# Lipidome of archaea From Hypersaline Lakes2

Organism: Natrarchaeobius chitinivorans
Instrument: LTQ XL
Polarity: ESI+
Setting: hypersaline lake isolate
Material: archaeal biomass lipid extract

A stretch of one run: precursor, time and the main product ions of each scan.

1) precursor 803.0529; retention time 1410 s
mz:247.195, intensity:1.000
mz:757.825, intensity:0.423
mz:557.633, intensity:0.247
mz:800.832, intensity:0.245
mz:756.881, intensity:0.134
mz:591.429, intensity:0.123
mz:619.542, intensity:0.102
mz:785.636, intensity:0.083
mz:527.433, intensity:0.070
mz:758.648, intensity:0.067

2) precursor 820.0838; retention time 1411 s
mz:619.437, intensity:1.000
mz:591.529, intensity:0.745
mz:620.432, intensity:0.480
mz:205.174, intensity:0.463
mz:800.519, intensity:0.459
mz:247.173, intensity:0.439
mz:177.225, intensity:0.384
mz:592.549, intensity:0.368
mz:802.585, intensity:0.301
mz:547.551, intensity:0.290

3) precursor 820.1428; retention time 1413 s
mz:619.452, intensity:1.000
mz:591.449, intensity:0.522
mz:575.312, intensity:0.350
mz:549.707, intensity:0.335
mz:601.213, intensity:0.327
mz:247.123, intensity:0.299
mz:620.508, intensity:0.288
mz:802.874, intensity:0.249
mz:801.849, intensity:0.246
mz:205.148, intensity:0.239

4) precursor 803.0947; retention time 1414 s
mz:247.133, intensity:1.000
mz:757.823, intensity:0.745
mz:800.730, intensity:0.386
mz:758.777, intensity:0.176
mz:591.665, intensity:0.168
mz:557.818, intensity:0.126
mz:785.523, intensity:0.078
mz:619.453, intensity:0.078
mz:173.084, intensity:0.074
mz:783.731, intensity:0.074

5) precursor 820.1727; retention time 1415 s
mz:619.397, intensity:1.000
mz:591.562, intensity:0.833
mz:247.264, intensity:0.712
mz:549.526, intensity:0.525
mz:592.443, intensity:0.467
mz:205.078, intensity:0.454
mz:620.419, intensity:0.346
mz:801.680, intensity:0.322
mz:774.796, intensity:0.306
mz:521.507, intensity:0.256

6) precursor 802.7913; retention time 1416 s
mz:757.806, intensity:1.000
mz:247.220, intensity:0.534
mz:800.793, intensity:0.456
mz:758.833, intensity:0.238
mz:756.805, intensity:0.177
mz:557.755, intensity:0.154
mz:591.632, intensity:0.111
mz:783.638, intensity:0.099
mz:619.299, intensity:0.090
mz:522.442, intensity:0.077

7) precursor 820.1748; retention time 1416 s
mz:619.537, intensity:1.000
mz:247.183, intensity:0.859
mz:591.417, intensity:0.660
mz:620.507, intensity:0.489
mz:592.443, intensity:0.269
mz:803.423, intensity:0.257
mz:549.672, intensity:0.244
mz:818.136, intensity:0.232
mz:524.584, intensity:0.229
mz:547.607, intensity:0.210

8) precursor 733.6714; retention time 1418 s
mz:357.296, intensity:1.000
mz:453.415, intensity:0.863
mz:339.320, intensity:0.321
mz:358.391, intensity:0.201
mz:454.469, intensity:0.148
mz:435.477, intensity:0.132
mz:635.568, intensity:0.089
mz:173.164, intensity:0.051
mz:183.177, intensity:0.032
mz:211.063, intensity:0.028

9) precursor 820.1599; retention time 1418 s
mz:591.568, intensity:1.000
mz:619.446, intensity:0.867
mz:247.116, intensity:0.530
mz:801.907, intensity:0.477
mz:547.428, intensity:0.433
mz:620.579, intensity:0.293
mz:575.733, intensity:0.283
mz:524.570, intensity:0.264
mz:522.741, intensity:0.239
mz:592.378, intensity:0.237

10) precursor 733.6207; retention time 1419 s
mz:357.356, intensity:1.000
mz:453.423, intensity:0.756
mz:339.379, intensity:0.341
mz:454.433, intensity:0.187
mz:435.416, intensity:0.098
mz:355.223, intensity:0.086
mz:635.726, intensity:0.062
mz:340.417, intensity:0.060
mz:197.183, intensity:0.052
mz:155.151, intensity:0.049

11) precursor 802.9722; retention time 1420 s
mz:757.792, intensity:1.000
mz:247.172, intensity:0.686
mz:800.853, intensity:0.512
mz:619.388, intensity:0.208
mz:758.726, intensity:0.176
mz:757.022, intensity:0.152
mz:557.725, intensity:0.150
mz:591.514, intensity:0.143
mz:783.795, intensity:0.102
mz:522.451, intensity:0.063

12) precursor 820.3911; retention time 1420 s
mz:247.113, intensity:1.000
mz:524.952, intensity:0.595
mz:803.169, intensity:0.332
mz:524.095, intensity:0.271
mz:591.566, intensity:0.254
mz:619.483, intensity:0.225
mz:547.527, intensity:0.180
mz:818.700, intensity:0.123
mz:620.497, intensity:0.110
mz:543.396, intensity:0.100

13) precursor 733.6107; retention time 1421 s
mz:357.310, intensity:1.000
mz:453.420, intensity:0.957
mz:339.345, intensity:0.346
mz:358.369, intensity:0.161
mz:435.296, intensity:0.130
mz:454.455, intensity:0.127
mz:355.271, intensity:0.117
mz:635.531, intensity:0.053
mz:173.060, intensity:0.052
mz:183.206, intensity:0.048

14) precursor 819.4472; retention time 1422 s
mz:619.507, intensity:1.000
mz:591.569, intensity:0.725
mz:247.061, intensity:0.434
mz:205.245, intensity:0.390
mz:800.710, intensity:0.339
mz:620.432, intensity:0.316
mz:547.640, intensity:0.280
mz:557.336, intensity:0.212
mz:265.185, intensity:0.177
mz:621.593, intensity:0.169

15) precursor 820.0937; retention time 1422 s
mz:247.155, intensity:1.000
mz:619.451, intensity:0.935
mz:524.426, intensity:0.375
mz:591.663, intensity:0.324
mz:269.138, intensity:0.257
mz:620.460, intensity:0.195
mz:545.615, intensity:0.188
mz:543.469, intensity:0.186
mz:549.678, intensity:0.179
mz:547.528, intensity:0.178

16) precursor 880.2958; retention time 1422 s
mz:247.118, intensity:1.000
mz:723.550, intensity:0.655
mz:724.604, intensity:0.382
mz:373.340, intensity:0.358
mz:527.559, intensity:0.325
mz:803.720, intensity:0.307
mz:211.050, intensity:0.290
mz:804.803, intensity:0.215
mz:579.566, intensity:0.202
mz:357.410, intensity:0.185

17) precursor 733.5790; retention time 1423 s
mz:357.327, intensity:1.000
mz:453.445, intensity:0.892
mz:339.354, intensity:0.353
mz:454.440, intensity:0.168
mz:358.381, intensity:0.154
mz:435.340, intensity:0.108
mz:355.285, intensity:0.092
mz:635.430, intensity:0.060
mz:340.405, intensity:0.056
mz:173.109, intensity:0.045

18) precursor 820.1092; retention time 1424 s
mz:247.187, intensity:1.000
mz:619.380, intensity:0.474
mz:524.393, intensity:0.381
mz:269.122, intensity:0.374
mz:543.479, intensity:0.364
mz:547.462, intensity:0.333
mz:591.630, intensity:0.303
mz:525.077, intensity:0.291
mz:522.793, intensity:0.263
mz:549.623, intensity:0.178

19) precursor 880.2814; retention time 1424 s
mz:723.599, intensity:1.000
mz:724.751, intensity:0.883
mz:803.738, intensity:0.833
mz:373.436, intensity:0.707
mz:527.388, intensity:0.477
mz:247.192, intensity:0.461
mz:357.216, intensity:0.415
mz:579.696, intensity:0.410
mz:597.578, intensity:0.347
mz:804.761, intensity:0.332

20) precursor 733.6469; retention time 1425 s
mz:357.326, intensity:1.000
mz:453.415, intensity:0.854
mz:339.325, intensity:0.318
mz:454.517, intensity:0.163
mz:435.437, intensity:0.103
mz:355.289, intensity:0.100
mz:173.140, intensity:0.071
mz:340.419, intensity:0.067
mz:635.666, intensity:0.049
mz:183.091, intensity:0.039

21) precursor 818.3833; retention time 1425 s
mz:247.217, intensity:1.000
mz:815.720, intensity:0.572
mz:619.520, intensity:0.511
mz:591.563, intensity:0.507
mz:772.711, intensity:0.478
mz:816.846, intensity:0.299
mz:799.519, intensity:0.214
mz:547.757, intensity:0.158
mz:525.241, intensity:0.133
mz:521.647, intensity:0.125

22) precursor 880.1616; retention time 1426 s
mz:723.572, intensity:1.000
mz:724.632, intensity:0.909
mz:803.692, intensity:0.777
mz:373.371, intensity:0.769
mz:527.413, intensity:0.569
mz:804.826, intensity:0.540
mz:357.420, intensity:0.442
mz:579.662, intensity:0.414
mz:427.480, intensity:0.388
mz:859.653, intensity:0.387

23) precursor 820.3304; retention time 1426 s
mz:247.187, intensity:1.000
mz:524.616, intensity:0.317
mz:543.464, intensity:0.283
mz:522.755, intensity:0.186
mz:269.186, intensity:0.153
mz:619.460, intensity:0.128
mz:547.406, intensity:0.121
mz:545.434, intensity:0.107
mz:801.229, intensity:0.101
mz:523.622, intensity:0.092

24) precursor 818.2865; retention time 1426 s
mz:247.102, intensity:1.000
mz:815.827, intensity:0.569
mz:619.438, intensity:0.368
mz:591.417, intensity:0.263
mz:772.702, intensity:0.238
mz:525.150, intensity:0.197
mz:547.585, intensity:0.183
mz:524.236, intensity:0.171
mz:798.915, intensity:0.170
mz:522.880, intensity:0.149

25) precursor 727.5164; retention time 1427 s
mz:503.371, intensity:1.000
mz:357.229, intensity:0.850
mz:313.313, intensity:0.681
mz:683.596, intensity:0.528
mz:309.240, intensity:0.462
mz:265.219, intensity:0.376
mz:639.545, intensity:0.373
mz:177.122, intensity:0.343
mz:353.368, intensity:0.270
mz:221.243, intensity:0.260

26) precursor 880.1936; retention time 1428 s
mz:723.606, intensity:1.000
mz:803.827, intensity:0.674
mz:373.318, intensity:0.600
mz:724.635, intensity:0.563
mz:579.514, intensity:0.502
mz:527.490, intensity:0.501
mz:211.057, intensity:0.348
mz:247.122, intensity:0.328
mz:804.804, intensity:0.322
mz:859.781, intensity:0.316

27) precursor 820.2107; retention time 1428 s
mz:247.134, intensity:1.000
mz:543.488, intensity:0.265
mz:269.155, intensity:0.227
mz:525.143, intensity:0.193
mz:523.120, intensity:0.179
mz:524.347, intensity:0.174
mz:547.480, intensity:0.122
mz:545.472, intensity:0.105
mz:800.955, intensity:0.069
mz:619.432, intensity:0.063

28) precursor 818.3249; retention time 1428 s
mz:247.094, intensity:1.000
mz:524.841, intensity:0.217
mz:591.469, intensity:0.172
mz:815.835, intensity:0.158
mz:522.855, intensity:0.155
mz:772.747, intensity:0.121
mz:524.005, intensity:0.103
mz:619.423, intensity:0.092
mz:773.664, intensity:0.074
mz:799.864, intensity:0.067

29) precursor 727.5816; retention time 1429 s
mz:503.326, intensity:1.000
mz:357.230, intensity:0.769
mz:313.257, intensity:0.660
mz:639.631, intensity:0.431
mz:683.580, intensity:0.380
mz:353.280, intensity:0.371
mz:309.302, intensity:0.354
mz:397.307, intensity:0.306
mz:221.154, intensity:0.301
mz:265.172, intensity:0.287

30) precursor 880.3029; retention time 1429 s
mz:723.551, intensity:1.000
mz:247.090, intensity:0.748
mz:724.546, intensity:0.722
mz:373.321, intensity:0.713
mz:803.637, intensity:0.593
mz:804.673, intensity:0.453
mz:527.391, intensity:0.346
mz:357.314, intensity:0.319
mz:579.562, intensity:0.303
mz:427.306, intensity:0.273

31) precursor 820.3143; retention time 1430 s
mz:247.144, intensity:1.000
mz:543.384, intensity:0.370
mz:524.973, intensity:0.289
mz:269.128, intensity:0.246
mz:522.957, intensity:0.182
mz:524.059, intensity:0.144
mz:547.438, intensity:0.107
mz:545.552, intensity:0.103
mz:248.113, intensity:0.062
mz:801.543, intensity:0.054

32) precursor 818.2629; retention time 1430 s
mz:247.085, intensity:1.000
mz:815.769, intensity:0.204
mz:525.159, intensity:0.156
mz:523.184, intensity:0.151
mz:799.620, intensity:0.124
mz:619.541, intensity:0.104
mz:591.498, intensity:0.096
mz:798.542, intensity:0.082
mz:521.557, intensity:0.070
mz:772.777, intensity:0.067

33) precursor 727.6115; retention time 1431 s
mz:503.432, intensity:1.000
mz:357.242, intensity:0.744
mz:313.325, intensity:0.621
mz:639.567, intensity:0.533
mz:683.607, intensity:0.497
mz:309.193, intensity:0.462
mz:177.133, intensity:0.452
mz:265.164, intensity:0.391
mz:353.266, intensity:0.367
mz:221.224, intensity:0.310

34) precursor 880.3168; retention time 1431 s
mz:723.544, intensity:1.000
mz:247.156, intensity:0.848
mz:803.670, intensity:0.605
mz:373.263, intensity:0.603
mz:724.734, intensity:0.451
mz:579.389, intensity:0.376
mz:527.566, intensity:0.373
mz:211.064, intensity:0.310
mz:804.635, intensity:0.300
mz:339.325, intensity:0.284

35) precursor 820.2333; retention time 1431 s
mz:247.060, intensity:1.000
mz:543.371, intensity:0.308
mz:524.535, intensity:0.274
mz:269.167, intensity:0.216
mz:522.842, intensity:0.164
mz:525.169, intensity:0.137
mz:545.538, intensity:0.131
mz:547.539, intensity:0.102
mz:521.989, intensity:0.084
mz:248.177, intensity:0.046

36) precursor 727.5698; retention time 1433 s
mz:503.336, intensity:1.000
mz:357.344, intensity:0.773
mz:313.204, intensity:0.691
mz:309.333, intensity:0.447
mz:639.488, intensity:0.442
mz:177.194, intensity:0.411
mz:683.464, intensity:0.392
mz:265.288, intensity:0.382
mz:353.207, intensity:0.283
mz:221.150, intensity:0.269

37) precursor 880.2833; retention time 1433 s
mz:723.561, intensity:1.000
mz:803.692, intensity:0.673
mz:373.311, intensity:0.648
mz:724.560, intensity:0.529
mz:527.442, intensity:0.456
mz:357.343, intensity:0.338
mz:579.589, intensity:0.286
mz:804.793, intensity:0.281
mz:211.090, intensity:0.272
mz:859.736, intensity:0.241

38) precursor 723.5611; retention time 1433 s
mz:373.367, intensity:1.000
mz:443.440, intensity:0.130
mz:705.612, intensity:0.041
mz:211.243, intensity:0.016
mz:225.159, intensity:0.015
mz:425.378, intensity:0.015
mz:444.394, intensity:0.010

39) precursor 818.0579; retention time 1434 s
mz:247.085, intensity:1.000
mz:522.883, intensity:0.135
mz:521.031, intensity:0.115
mz:520.280, intensity:0.065
mz:248.207, intensity:0.032
mz:521.860, intensity:0.032
mz:524.825, intensity:0.032
mz:619.465, intensity:0.032
mz:798.811, intensity:0.029
mz:799.651, intensity:0.028

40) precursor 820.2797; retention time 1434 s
mz:247.149, intensity:1.000
mz:543.435, intensity:0.376
mz:524.828, intensity:0.353
mz:269.102, intensity:0.275
mz:522.789, intensity:0.207
mz:545.453, intensity:0.184
mz:547.435, intensity:0.146
mz:523.911, intensity:0.092
mz:177.102, intensity:0.044
mz:801.541, intensity:0.043

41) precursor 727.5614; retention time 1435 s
mz:503.336, intensity:1.000
mz:357.214, intensity:0.726
mz:313.292, intensity:0.661
mz:683.671, intensity:0.422
mz:639.567, intensity:0.399
mz:177.220, intensity:0.375
mz:309.320, intensity:0.374
mz:265.164, intensity:0.352
mz:353.344, intensity:0.322
mz:221.200, intensity:0.283

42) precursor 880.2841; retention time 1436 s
mz:723.640, intensity:1.000
mz:803.768, intensity:0.621
mz:373.294, intensity:0.542
mz:527.381, intensity:0.459
mz:724.728, intensity:0.415
mz:357.297, intensity:0.363
mz:804.747, intensity:0.281
mz:579.552, intensity:0.279
mz:211.179, intensity:0.258
mz:427.368, intensity:0.243

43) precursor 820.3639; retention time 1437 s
mz:543.399, intensity:1.000
mz:247.126, intensity:0.952
mz:269.178, intensity:0.754
mz:545.461, intensity:0.474
mz:547.342, intensity:0.373
mz:524.855, intensity:0.344
mz:522.998, intensity:0.174
mz:367.434, intensity:0.096
mz:801.566, intensity:0.094
mz:523.828, intensity:0.083

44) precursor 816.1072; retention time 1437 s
mz:247.169, intensity:1.000
mz:798.803, intensity:0.263
mz:797.625, intensity:0.223
mz:796.622, intensity:0.200
mz:772.878, intensity:0.180
mz:813.644, intensity:0.174
mz:521.056, intensity:0.170
mz:795.665, intensity:0.166
mz:652.801, intensity:0.120
mz:771.755, intensity:0.115

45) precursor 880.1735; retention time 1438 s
mz:723.589, intensity:1.000
mz:803.720, intensity:0.631
mz:373.295, intensity:0.599
mz:724.647, intensity:0.382
mz:527.439, intensity:0.334
mz:357.305, intensity:0.301
mz:804.793, intensity:0.292
mz:211.109, intensity:0.282
mz:579.620, intensity:0.245
mz:859.713, intensity:0.229

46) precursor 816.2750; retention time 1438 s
mz:247.147, intensity:1.000
mz:797.557, intensity:0.161
mz:520.919, intensity:0.156
mz:771.708, intensity:0.136
mz:814.728, intensity:0.118
mz:523.126, intensity:0.103
mz:796.376, intensity:0.095
mz:813.721, intensity:0.089
mz:799.656, intensity:0.075
mz:537.387, intensity:0.050

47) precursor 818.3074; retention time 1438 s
mz:247.080, intensity:1.000
mz:522.952, intensity:0.146
mz:521.026, intensity:0.139
mz:524.825, intensity:0.064
mz:543.416, intensity:0.056
mz:248.186, intensity:0.042
mz:799.573, intensity:0.038
mz:269.131, intensity:0.036
mz:522.047, intensity:0.033
mz:524.138, intensity:0.026

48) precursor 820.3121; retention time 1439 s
mz:543.420, intensity:1.000
mz:269.031, intensity:0.888
mz:247.085, intensity:0.743
mz:545.447, intensity:0.513
mz:547.413, intensity:0.348
mz:524.480, intensity:0.217
mz:367.408, intensity:0.121
mz:544.684, intensity:0.102
mz:525.182, intensity:0.098
mz:522.612, intensity:0.093

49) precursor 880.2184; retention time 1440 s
mz:723.569, intensity:1.000
mz:373.319, intensity:0.651
mz:724.598, intensity:0.539
mz:803.641, intensity:0.483
mz:527.529, intensity:0.403
mz:357.257, intensity:0.299
mz:804.747, intensity:0.292
mz:211.074, intensity:0.290
mz:427.478, intensity:0.276
mz:247.147, intensity:0.258

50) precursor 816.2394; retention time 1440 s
mz:247.180, intensity:1.000
mz:814.618, intensity:0.154
mz:522.845, intensity:0.147
mz:797.663, intensity:0.118
mz:771.641, intensity:0.100
mz:813.594, intensity:0.089
mz:799.133, intensity:0.079
mz:521.118, intensity:0.077
mz:796.784, intensity:0.072
mz:772.684, intensity:0.067

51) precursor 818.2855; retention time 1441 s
mz:247.114, intensity:1.000
mz:521.068, intensity:0.140
mz:522.372, intensity:0.107
mz:543.430, intensity:0.104
mz:523.130, intensity:0.090
mz:269.099, intensity:0.079
mz:524.107, intensity:0.045
mz:248.227, intensity:0.043
mz:524.998, intensity:0.039
mz:545.523, intensity:0.035

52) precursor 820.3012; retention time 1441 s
mz:543.440, intensity:1.000
mz:269.084, intensity:0.718
mz:545.401, intensity:0.537
mz:247.067, intensity:0.472
mz:547.400, intensity:0.306
mz:524.718, intensity:0.185
mz:544.584, intensity:0.113
mz:367.431, intensity:0.099
mz:667.809, intensity:0.077
mz:177.095, intensity:0.076

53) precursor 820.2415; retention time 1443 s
mz:543.372, intensity:1.000
mz:269.091, intensity:0.710
mz:545.417, intensity:0.598
mz:247.196, intensity:0.445
mz:547.441, intensity:0.267
mz:524.966, intensity:0.118
mz:544.336, intensity:0.093
mz:524.094, intensity:0.084
mz:647.795, intensity:0.080
mz:177.048, intensity:0.077

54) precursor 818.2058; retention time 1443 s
mz:247.110, intensity:1.000
mz:543.434, intensity:0.201
mz:522.524, intensity:0.129
mz:521.011, intensity:0.121
mz:269.056, intensity:0.102
mz:545.441, intensity:0.086
mz:523.189, intensity:0.068
mz:524.863, intensity:0.055
mz:248.213, intensity:0.044
mz:434.451, intensity:0.039

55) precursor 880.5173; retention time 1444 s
mz:723.628, intensity:1.000
mz:724.746, intensity:0.686
mz:373.364, intensity:0.681
mz:803.723, intensity:0.514
mz:804.723, intensity:0.428
mz:527.389, intensity:0.402
mz:579.446, intensity:0.377
mz:357.328, intensity:0.356
mz:247.158, intensity:0.337
mz:427.433, intensity:0.278

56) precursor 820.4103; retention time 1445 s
mz:543.333, intensity:1.000
mz:269.140, intensity:0.765
mz:545.452, intensity:0.562
mz:247.207, intensity:0.309
mz:547.534, intensity:0.212
mz:544.405, intensity:0.146
mz:525.052, intensity:0.079
mz:803.649, intensity:0.076
mz:546.583, intensity:0.074
mz:177.067, intensity:0.066

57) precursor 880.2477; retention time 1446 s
mz:723.661, intensity:1.000
mz:373.276, intensity:0.668
mz:803.675, intensity:0.655
mz:724.645, intensity:0.596
mz:804.680, intensity:0.466
mz:527.447, intensity:0.404
mz:861.015, intensity:0.357
mz:211.184, intensity:0.342
mz:579.348, intensity:0.339
mz:427.475, intensity:0.319

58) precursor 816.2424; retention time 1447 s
mz:247.111, intensity:1.000
mz:521.181, intensity:0.103
mz:520.487, intensity:0.101
mz:522.180, intensity:0.098
mz:543.382, intensity:0.061
mz:248.228, intensity:0.053
mz:797.586, intensity:0.048
mz:522.991, intensity:0.038
mz:798.609, intensity:0.033
mz:813.766, intensity:0.030

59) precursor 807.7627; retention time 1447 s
mz:653.577, intensity:1.000
mz:373.330, intensity:0.884
mz:733.657, intensity:0.720
mz:357.241, intensity:0.702
mz:527.513, intensity:0.627
mz:654.687, intensity:0.340
mz:734.769, intensity:0.294
mz:339.387, intensity:0.271
mz:211.073, intensity:0.263
mz:509.468, intensity:0.251

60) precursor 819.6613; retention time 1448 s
mz:543.427, intensity:1.000
mz:269.134, intensity:0.592
mz:545.422, intensity:0.403
mz:247.149, intensity:0.369
mz:544.399, intensity:0.234
mz:434.389, intensity:0.092
mz:546.420, intensity:0.085
mz:524.907, intensity:0.085
mz:406.459, intensity:0.076
mz:177.048, intensity:0.061
